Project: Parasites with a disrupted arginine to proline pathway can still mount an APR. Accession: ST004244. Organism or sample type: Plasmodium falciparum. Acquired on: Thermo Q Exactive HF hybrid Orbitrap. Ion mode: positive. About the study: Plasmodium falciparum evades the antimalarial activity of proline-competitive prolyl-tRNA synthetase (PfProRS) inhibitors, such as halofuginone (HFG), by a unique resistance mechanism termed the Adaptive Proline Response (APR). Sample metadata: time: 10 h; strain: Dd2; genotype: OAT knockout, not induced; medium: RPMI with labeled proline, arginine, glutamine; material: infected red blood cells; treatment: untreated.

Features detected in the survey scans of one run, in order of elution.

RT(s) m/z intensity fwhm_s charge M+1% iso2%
120 81.070 5.2e5 4 - - -
120 256.227 4.9e5 5 - - -
120 194.154 4.0e5 93 - - -
121 191.143 2.5e6 3 1 13 -
121 74.096 1.6e6 1 - - -
121 163.148 1.1e6 4 1 13 -
121 209.177 1.0e6 4 1 18 -
121 114.091 3.9e5 5 - - -
121 93.070 3.5e5 6 - - -
121 196.170 3.4e6 3 1 15 -
121 312.325 1.3e6 3 1 20 -
121 193.159 1.1e6 4 - - -
121 247.226 8.0e5 4 1 17 -
121 432.387 5.8e5 5 - - -
121 647.644 4.9e5 3 - - -
121 409.174 4.5e5 3 1 24 -
121 123.117 3.9e5 13 - - -
121 420.346 3.7e5 3 - - -
121 290.159 4.2e5 5 - - -
122 74.096 1.7e6 2 - - -
122 192.138 3.4e6 2 1 17 -
122 125.090 1.6e6 3 - - -
122 200.164 1.4e6 3 1 9 -
122 334.310 1.2e6 4 1 24 -
122 286.985 1.1e6 4 - - -
122 561.310 1.0e6 4 1 30 -
122 198.149 9.7e5 3 1 13 -
122 183.102 7.7e5 8 - - -
122 211.133 6.2e5 9 - - -
122 216.159 5.2e5 3 - - -
122 443.206 5.2e5 2 1 33 -
122 565.566 4.8e5 3 1 49 -
122 111.080 4.3e5 13 - - -
122 650.322 4.2e5 2 1 27 -
122 432.252 4.1e5 1 - - -
122 165.091 3.6e5 8 - - -
122 113.060 3.5e5 15 - - -
122 284.294 1.3e6 3 1 23 -
122 282.278 1.0e6 3 - - -
122 399.321 8.1e5 3 - - -
122 364.341 6.2e5 3 - - -
123 338.092 1.0e6 3 - - -
123 97.065 7.1e5 14 - - -
123 501.988 6.6e5 3 - - -
123 266.000 5.3e5 4 - - -
123 492.259 3.8e5 3 - - -
123 283.050 9.0e5 3 - - -
123 223.976 8.0e5 4 - - -
123 390.312 4.7e5 3 1 24 -
123 282.029 4.6e5 4 - - -
123 137.096 3.8e5 15 - - -
123 99.044 3.7e5 13 - - -
123 376.318 3.7e5 3 - - -
123 196.170 3.2e6 11 - - -
123 102.128 2.8e6 3 - - -
123 237.992 1.2e6 4 - - -
123 212.201 5.4e5 3 - - -
123 350.326 7.0e5 4 1 22 -
124 368.315 9.5e5 5 1 25 -
124 399.394 5.8e5 4 - - -
124 333.299 4.3e5 3 - - -
124 256.118 3.9e5 2 - - -
124 100.076 3.3e6 3 - - -
124 446.217 2.7e6 3 1 28 -
124 429.190 2.7e6 3 1 27 5
124 228.232 1.1e6 3 1 18 -
124 397.378 8.8e5 2 1 23 -
124 280.263 6.7e5 2 - - -
124 374.302 6.7e5 3 1 27 -
124 474.248 4.3e5 3 1 34 -
124 537.535 4.3e5 3 - - -
124 102.128 2.8e6 7 - - -
124 445.185 1.6e6 3 1 28 -
124 336.310 1.5e6 2 1 19 -
124 171.138 1.2e6 3 1 8 -
124 277.200 1.2e6 2 1 18 -
124 294.227 1.1e6 2 1 16 -
124 319.284 1.0e6 2 1 19 -
124 249.206 9.8e5 3 1 17 -
124 717.613 8.5e5 3 1 54 14
124 256.263 8.5e5 3 1 21 -
124 422.149 3.7e5 2 - - -
124 225.148 3.7e5 5 - - -
125 100.076 3.1e6 16 - - -
125 462.212 1.6e6 3 - - -
125 307.247 4.3e5 2 - - -
125 170.117 5.0e5 6 - - -
125 75.737 4.8e5 2 - - -
125 153.091 4.7e5 7 - - -
125 414.321 3.6e5 2 - - -
125 291.252 1.7e6 2 1 16 -
125 308.279 1.6e6 2 1 16 -
125 155.107 6.8e5 5 - - -
125 169.086 5.3e5 6 - - -
125 322.294 5.2e5 2 - - -
125 305.268 4.9e5 3 - - -
125 221.138 4.2e5 2 - - -
125 181.122 4.0e5 8 - - -
125 227.128 3.9e5 10 - - -
125 296.206 3.5e5 2 - - -
126 123.081 1.4e6 8 - - -
126 366.299 1.2e6 3 1 22 -
126 324.289 1.1e6 2 1 23 -
126 172.133 1.0e6 5 - - -
126 166.086 8.8e5 2 - - -
126 279.180 8.4e5 2 - - -
126 394.352 7.1e5 2 1 25 -
126 235.190 6.8e5 2 - - -
126 350.305 6.6e5 3 1 23 48
126 308.294 6.1e5 3 - - -
126 277.237 4.8e5 2 - - -
126 348.289 4.6e5 2 - - -
126 463.215 4.3e5 3 - - -
126 606.468 3.7e5 2 2 59 -
126 635.488 3.5e5 2 2 56 -
126 255.112 2.3e6 3 - - -
126 326.305 1.4e6 2 1 22 -
126 370.331 1.1e6 2 1 23 -
126 109.101 8.9e5 5 - - -
126 408.368 6.6e5 2 1 19 -
126 200.201 6.4e5 2 - - -
126 153.077 6.2e5 14 - - -
126 167.107 5.8e5 7 - - -
126 121.101 5.5e5 3 - - -
126 235.154 5.5e5 2 - - -
126 368.263 5.4e5 2 - - -
126 476.264 4.9e5 2 1 44 -
126 363.310 4.5e5 2 - - -
126 548.426 4.3e5 2 2 71 -
126 407.181 4.1e5 2 - - -
126 319.299 4.0e5 3 - - -
126 379.149 3.6e5 5 - - -
126 558.244 3.6e5 2 - - -
126 279.093 2.2e6 2 1 20 -
126 195.088 2.1e6 14 1 9 -
126 300.289 1.8e6 2 1 19 -
126 172.169 1.6e6 2 1 10 -
126 297.133 1.5e6 3 1 18 -
126 315.133 1.3e6 3 1 22 -
126 193.159 1.2e6 2 1 12 -
126 380.336 1.2e6 2 1 27 -
126 328.320 1.2e6 2 1 24 -
126 211.169 1.2e6 2 1 15 -
126 256.227 9.6e5 2 1 16 -
126 293.195 9.4e5 2 1 13 -
126 101.060 9.3e5 2 - - -
126 377.170 8.7e5 2 1 23 -
126 329.149 6.7e5 2 1 22 -
126 296.258 6.4e5 2 - - -
126 468.389 6.1e5 2 1 35 -
126 452.394 6.0e5 2 1 27 -
126 375.154 5.9e5 3 1 21 -
126 254.211 5.5e5 3 - - -
126 298.273 5.4e5 2 - - -
126 361.139 5.2e5 3 - - -
126 258.206 5.1e5 2 - - -
126 345.144 4.9e5 3 - - -
126 155.047 4.9e5 2 - - -
126 141.091 4.8e5 9 - - -
126 245.138 4.7e5 3 - - -
126 372.346 4.4e5 2 - - -
126 512.239 4.3e5 2 1 29 -
126 310.222 3.7e5 2 - - -
126 482.405 3.7e5 2 - - -
126 458.347 3.6e5 2 - - -
126 186.149 3.5e5 3 - - -
126 197.154 3.4e5 3 - - -
126 301.118 2.5e6 2 1 15 -
126 448.232 2.3e6 2 1 26 -
126 431.206 2.1e6 2 1 23 -
126 181.026 1.4e6 4 - - -
126 424.363 1.4e6 2 1 21 -
126 333.144 1.3e6 3 1 22 -
126 212.164 9.2e5 3 - - -
126 438.378 6.9e5 2 1 22 -
126 343.187 5.9e5 2 - - -
126 240.196 5.7e5 3 - - -
126 283.144 5.6e5 3 - - -
126 175.148 5.5e5 2 - - -
126 361.175 5.3e5 3 1 22 -
126 230.175 5.1e5 3 - - -
126 251.164 4.3e5 3 - - -
126 496.420 4.2e5 2 - - -
126 347.159 3.9e5 3 - - -
126 391.149 3.8e5 2 - - -
126 224.092 3.7e5 5 - - -
127 188.958 1.3e6 3 - - -
127 207.159 1.3e6 10 - - -
127 190.957 1.2e6 3 - - -
127 242.211 1.1e6 3 1 13 -
127 89.060 6.9e5 3 - - -
127 212.092 5.5e5 4 - - -
127 258.097 4.0e5 3 - - -
127 147.931 1.4e6 3 - - -
127 149.931 1.4e6 3 - - -
127 107.070 1.1e6 3 - - -
127 217.107 8.3e5 4 - - -
127 171.149 1.9e6 7 - - -
127 391.053 3.5e5 12 - - -
128 119.086 1.0e6 2 - - -
128 118.065 8.5e5 16 - - -
128 647.194 4.4e5 5 2 93 -
128 235.117 3.6e5 4 - - -
128 216.196 3.5e5 4 - - -
129 158.027 2.0e6 5 1 6 -
129 216.085 1.1e6 6 - - -
129 141.000 6.9e5 5 - - -
129 728.168 7.8e5 4 1 38 -
130 250.987 1.8e6 5 - - -
131 713.066 8.4e5 12 1 10 75
131 444.056 7.3e5 12 - - -
131 448.050 5.0e5 12 - - -
131 501.054 4.3e5 10 - - -
131 497.060 4.0e5 9 - - -
131 709.072 3.9e5 11 - - -
131 499.057 5.2e5 10 - - -
131 717.060 3.7e5 11 - - -
132 340.047 1.1e6 12 - - -
132 336.053 7.2e5 12 - - -
132 179.040 4.9e5 12 - - -
132 177.043 4.8e5 12 - - -
133 442.059 3.7e5 7 - - -
133 338.050 1.3e6 12 - - -
133 446.053 9.0e5 11 - - -
133 711.069 7.4e5 11 - - -
133 342.044 4.2e5 13 - - -
133 285.046 4.2e5 12 - - -
134 250.987 2.3e6 3 - - -
137 250.987 2.4e6 5 - - -
137 265.003 1.7e6 5 - - -
139 102.128 1.6e6 1 - - -
139 228.196 1.6e6 1 - - -
139 228.196 1.8e6 2 - - -
140 196.170 2.8e6 3 - - -
140 158.027 9.0e5 3 - - -
141 199.189 6.0e5 6 - - -
141 265.003 1.7e6 2 - - -
141 125.090 1.6e6 1 1 3 -
141 119.086 3.6e5 3 - - -
142 119.086 3.6e5 1 1 12 -
143 250.987 2.4e6 5 - - -
143 265.003 1.6e6 3 - - -
143 701.618 4.5e5 7 - - -
143 171.149 5.7e5 2 - - -
144 100.076 2.7e6 1 - - -
144 158.027 9.2e5 2 - - -
144 460.269 6.6e5 10 1 27 -
144 158.027 7.6e5 2 - - -
145 100.076 2.8e6 1 - - -
146 100.076 3.0e6 1 - - -
146 250.987 2.4e6 1 - - -
146 196.170 3.2e6 7 - - -
146 102.128 2.2e6 8 - - -
147 195.088 2.1e6 5 - - -
147 100.076 3.1e6 2 - - -
148 250.987 2.2e6 8 - - -
148 196.170 3.2e6 4 - - -
148 195.088 2.9e6 4 1 9 -
149 100.076 2.8e6 1 - - -
150 153.077 9.0e5 9 1 7 -
150 336.325 8.3e5 2 1 23 -
150 217.107 6.3e5 3 1 12 -
150 448.232 4.1e5 3 1 25 -
151 199.180 1.4e6 2 1 13 -
151 158.027 9.0e5 5 - - -
151 256.227 6.4e5 2 1 16 -
151 183.078 6.0e5 2 - - -
151 235.117 3.7e5 3 1 11 -
151 301.118 1.3e6 6 1 19 -
151 681.649 1.1e6 2 1 48 10
151 172.169 6.4e5 2 1 10 -
151 193.159 1.1e6 2 1 12 -
151 211.169 1.1e6 2 1 15 -
151 175.148 6.1e5 2 1 14 -
151 328.320 6.0e5 2 1 22 -
151 118.065 4.7e5 7 - - -
151 315.133 4.6e5 2 1 16 -
151 273.253 4.4e5 2 1 20 -
151 240.195 4.1e5 2 1 18 -
151 109.101 3.5e5 2 - - -
151 207.159 3.2e6 1 1 10 7
151 102.128 3.1e6 5 1 8 -
151 186.222 2.1e6 1 - - -
151 300.289 1.2e6 2 1 20 -
151 333.144 8.3e5 6 1 19 -
151 242.211 5.2e5 2 1 14 -
151 377.170 4.8e5 2 1 19 -
151 438.378 4.7e5 3 1 25 -
151 95.085 4.6e5 2 - - -
151 452.394 4.4e5 2 1 27 -
151 326.305 4.3e5 2 1 20 -
152 200.164 1.2e6 1 1 15 -
152 201.232 1.1e6 7 - - -
152 424.362 6.8e5 5 - - -
152 224.185 4.5e5 3 1 12 -
152 131.107 3.6e5 3 - - -
152 212.164 8.2e5 2 - - -
152 279.093 8.0e5 4 - - -
152 230.175 5.3e5 3 1 11 -
152 158.027 8.8e5 2 - - -
154 198.149 4.9e5 2 1 17 -
154 186.222 2.6e6 3 - - -
154 195.088 2.0e6 2 - - -
154 201.232 1.0e6 2 1 14 -
154 172.133 5.1e5 3 - - -
155 198.149 6.9e5 3 - - -
155 630.191 3.6e5 10 - - -
155 250.987 1.9e6 2 - - -
155 158.027 8.2e5 3 - - -
156 100.076 3.0e6 2 - - -
156 102.091 4.3e5 5 - - -
157 118.065 4.1e5 4 - - -
157 250.987 1.9e6 2 - - -
157 198.149 4.2e5 2 - - -
157 195.088 1.7e6 2 - - -
157 172.133 1.4e6 8 1 10 -
157 155.107 3.8e5 8 1 10 -
158 100.076 2.9e6 2 - - -
158 74.096 1.3e6 16 - - -
159 201.232 7.0e5 6 - - -
160 158.027 8.6e5 4 - - -
162 186.222 3.1e6 7 - - -
162 170.117 5.0e5 2 - - -
162 195.088 1.8e6 3 - - -
162 667.184 1.2e6 12 1 36 -
162 667.140 4.0e5 14 - - -
163 697.210 2.0e6 13 1 40 31
163 614.180 1.5e6 14 1 37 -
163 651.145 1.3e6 13 - - -
163 674.133 6.6e5 14 1 42 28
163 74.352 5.4e5 12 - - -
163 666.132 3.6e5 8 - - -
163 74.096 1.1e6 3 - - -
163 632.170 3.8e5 15 1 39 -
164 102.128 2.1e6 3 - - -
165 100.076 2.7e6 2 - - -
165 158.027 8.9e5 4 - - -
165 216.196 6.5e5 7 1 13 -
165 195.088 1.8e6 3 - - -
165 201.232 5.3e5 4 - - -
165 153.077 5.2e5 1 - - -
166 158.027 9.9e5 8 - - -
166 179.128 4.7e5 3 - - -
166 170.117 5.3e5 4 - - -
166 118.065 4.3e5 3 - - -
167 102.128 2.0e6 8 - - -
167 74.096 1.1e6 2 - - -
167 153.077 5.9e5 7 - - -
167 196.170 3.1e6 23 - - -
167 195.088 1.8e6 4 - - -
167 251.185 1.0e6 14 - - -
167 179.128 5.7e5 1 - - -
167 100.076 3.0e6 2 - - -
168 100.076 3.0e6 2 - - -
168 179.128 5.9e5 2 - - -
168 171.149 5.8e5 10 - - -
169 250.987 1.1e6 7 - - -
169 74.096 9.7e5 2 - - -
169 141.000 3.8e5 8 - - -
170 74.096 8.3e5 1 - - -
170 118.065 4.3e5 3 - - -
171 100.076 2.9e6 4 - - -
171 250.987 1.7e6 1 - - -
171 195.088 1.7e6 3 - - -
172 74.096 8.9e5 2 - - -
172 179.128 6.7e5 5 - - -
173 468.389 3.6e5 10 1 35 -
174 250.987 1.9e6 3 - - -
174 309.227 5.6e5 16 1 18 -
175 100.076 2.9e6 3 - - -
175 193.143 6.9e5 14 - - -
175 250.987 2.1e6 1 - - -
175 102.128 1.7e6 5 - - -
176 74.096 8.4e5 7 - - -
176 158.027 8.2e5 3 - - -
177 125.091 1.5e6 1 - - -
177 158.027 9.5e5 4 - - -
177 141.000 3.7e5 4 - - -
178 250.988 2.5e6 4 - - -
178 265.003 7.9e5 8 - - -
178 153.077 5.4e5 6 - - -
178 196.170 3.1e6 8 - - -
178 100.076 3.0e6 3 - - -
178 355.063 2.0e6 19 1 20 -
178 195.088 1.8e6 5 - - -
178 267.097 8.3e5 7 - - -
178 142.123 3.7e5 11 1 9 -
179 118.065 4.4e5 11 - - -
179 74.060 4.7e5 3 - - -
180 74.096 8.5e5 1 - - -
180 100.076 2.9e6 1 - - -
180 195.088 1.9e6 2 - - -
181 153.077 6.5e5 5 - - -
181 102.128 1.6e6 11 - - -
181 446.053 3.8e5 31 - - -
181 141.000 3.6e5 4 1 10 -
182 267.097 1.1e6 4 - - -
182 250.987 2.8e6 6 1 2 -
182 265.003 9.3e5 10 - - -
182 340.046 4.5e5 24 - - -
